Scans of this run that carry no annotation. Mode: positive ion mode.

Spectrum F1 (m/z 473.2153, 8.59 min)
STRONG, > 10 %: 473.2119
WEAK, ≤ 10 %: 159.1161	293.1552	335.1650	353.1756	381.1709	395.2217	429.2228	441.1843	455.2446

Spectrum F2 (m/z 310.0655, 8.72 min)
STRONG, > 10 %: 123.1163	147.1163	165.1267	182.1532	293.0386	310.0674
WEAK, ≤ 10 %: 81.0694	121.1007	148.1241	275.0286

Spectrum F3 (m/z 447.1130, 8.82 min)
STRONG, > 10 %: 447.1130
WEAK, ≤ 10 %: 171.1158	369.1696	369.2082	373.1978	387.1825	403.2072	415.1723	415.2152	432.0876

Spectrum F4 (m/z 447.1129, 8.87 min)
STRONG, > 10 %: 447.1129
WEAK, ≤ 10 %: 432.0881

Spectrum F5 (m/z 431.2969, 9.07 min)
STRONG, > 10 %: 431.2948
WEAK, ≤ 10 %: 339.1672	339.1925	353.1753	353.2132	371.1890	371.2189	381.2052	399.1765	399.2226

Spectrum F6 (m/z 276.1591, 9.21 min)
STRONG, > 10 %: 276.1586
WEAK, ≤ 10 %: 202.1226

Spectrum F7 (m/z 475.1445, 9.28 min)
STRONG, > 10 %: 475.1440
WEAK, ≤ 10 %: 52.9051	149.0946	419.2347	439.2100	443.2001	457.2634	460.1219

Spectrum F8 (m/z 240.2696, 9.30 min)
STRONG, > 10 %: 240.2679
WEAK, ≤ 10 %: 58.0648

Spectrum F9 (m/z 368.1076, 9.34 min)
STRONG, > 10 %: 69.9505	76.9992	79.8808	88.0928	177.1432	197.9588	242.0564	243.8779	291.2268	359.9995

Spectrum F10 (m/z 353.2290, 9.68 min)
STRONG, > 10 %: 211.1113	221.1527	279.1367	279.1737	293.1533	293.1906	297.0465	321.1487	321.1849	335.1997

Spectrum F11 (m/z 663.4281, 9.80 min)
STRONG, > 10 %: 663.4265
WEAK, ≤ 10 %: 87.0435	141.9973	219.1897	252.1500	278.1696	374.1825	500.9832	584.3206	639.9747

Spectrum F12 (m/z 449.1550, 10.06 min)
STRONG, > 10 %: 133.0644	383.0963	403.1228	421.1332	426.1383	444.1490
WEAK, ≤ 10 %: 367.1076	401.1130	408.1259	421.0564

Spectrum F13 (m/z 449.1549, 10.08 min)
STRONG, > 10 %: 133.0644	383.0958	403.1224	421.1331	426.1388	444.1493
WEAK, ≤ 10 %: 367.0998	406.1133	408.1256	449.1532

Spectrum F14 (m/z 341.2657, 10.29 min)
STRONG, > 10 %: 340.3933	341.2654
WEAK, ≤ 10 %: 341.1909	341.2142	341.2296	341.3167	341.3940

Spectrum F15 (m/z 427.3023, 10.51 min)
STRONG, > 10 %: 427.3008
WEAK, ≤ 10 %: 167.1036	189.0151	247.1473	276.0324	301.1397	315.1199	315.1555	328.0638	384.9418

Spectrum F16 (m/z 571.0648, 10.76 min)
STRONG, > 10 %: 321.1626	322.1347	335.1784	350.2018	353.1523	409.2149	433.0784	435.0766	489.1409	491.1394

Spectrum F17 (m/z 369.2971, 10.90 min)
STRONG, > 10 %: 368.4242	369.2964	369.4272
WEAK, ≤ 10 %: 368.3370	368.3672	369.0671	369.1844	369.2068	369.2376	369.2558

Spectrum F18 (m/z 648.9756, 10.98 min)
STRONG, > 10 %: 196.9954	343.0303	413.0883	428.1114	431.0633	487.1252	510.9880	512.9871	541.0527	569.0486

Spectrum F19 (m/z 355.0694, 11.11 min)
STRONG, > 10 %: 91.0568	114.0728	268.9773	285.0085	286.9875	303.0194	355.0657
WEAK, ≤ 10 %: 73.0464	109.0673	304.9975

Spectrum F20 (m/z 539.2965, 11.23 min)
STRONG, > 10 %: 282.2758	283.2802	284.2838	300.3083	371.1614	539.2887
WEAK, ≤ 10 %: 257.2656	281.2945	282.2995	301.3114

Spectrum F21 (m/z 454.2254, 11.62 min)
STRONG, > 10 %: 92.0313	93.1107	120.0747	125.8752	311.0974	313.9706	336.8012	386.1850	390.4497	413.0187

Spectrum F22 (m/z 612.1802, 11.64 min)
STRONG, > 10 %: 91.0567	167.0547	239.0938	241.0908	285.0079	299.0602	301.0580	355.0682	356.0690	357.0664

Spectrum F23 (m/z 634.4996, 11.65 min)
STRONG, > 10 %: 266.1713	376.3169	634.4993
WEAK, ≤ 10 %: 84.9177	243.1499	281.1721	443.6741	489.3753	545.5363	578.7004

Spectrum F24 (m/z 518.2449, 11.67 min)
STRONG, > 10 %: 336.3248	368.3510	376.3171	377.3204	390.3327	391.3360
WEAK, ≤ 10 %: 337.3281	369.3545

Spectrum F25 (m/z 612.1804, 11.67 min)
STRONG, > 10 %: 91.0567	167.0547	239.0939	241.0909	285.0085	299.0606	301.0578	355.0683	356.0688	357.0663

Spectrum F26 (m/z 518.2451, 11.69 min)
STRONG, > 10 %: 336.3250	368.3510	376.3173	390.3329

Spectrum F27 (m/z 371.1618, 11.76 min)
STRONG, > 10 %: 371.1612
WEAK, ≤ 10 %: 58.0355	117.0505	161.9637	168.8426	179.0423	300.3379	328.2015	342.2176	356.2335

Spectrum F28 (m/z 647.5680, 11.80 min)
STRONG, > 10 %: 647.5671
WEAK, ≤ 10 %: 71.9520	78.0718	92.1262	113.9192	224.9347	299.6909	385.1789	527.0344	550.3909

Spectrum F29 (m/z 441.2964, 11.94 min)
STRONG, > 10 %: 315.1550	441.2991
WEAK, ≤ 10 %: 116.0412	142.9374	171.0036	189.0150	191.2468	220.7639	259.7884	329.1736

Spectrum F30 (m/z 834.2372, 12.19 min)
STRONG, > 10 %: 91.0568	167.0546	239.0940	299.0604	300.0614	301.0581	355.0685	356.0689	357.0668	359.0267

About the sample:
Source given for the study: environmental samples
Acquired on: Q Exactive
Sample: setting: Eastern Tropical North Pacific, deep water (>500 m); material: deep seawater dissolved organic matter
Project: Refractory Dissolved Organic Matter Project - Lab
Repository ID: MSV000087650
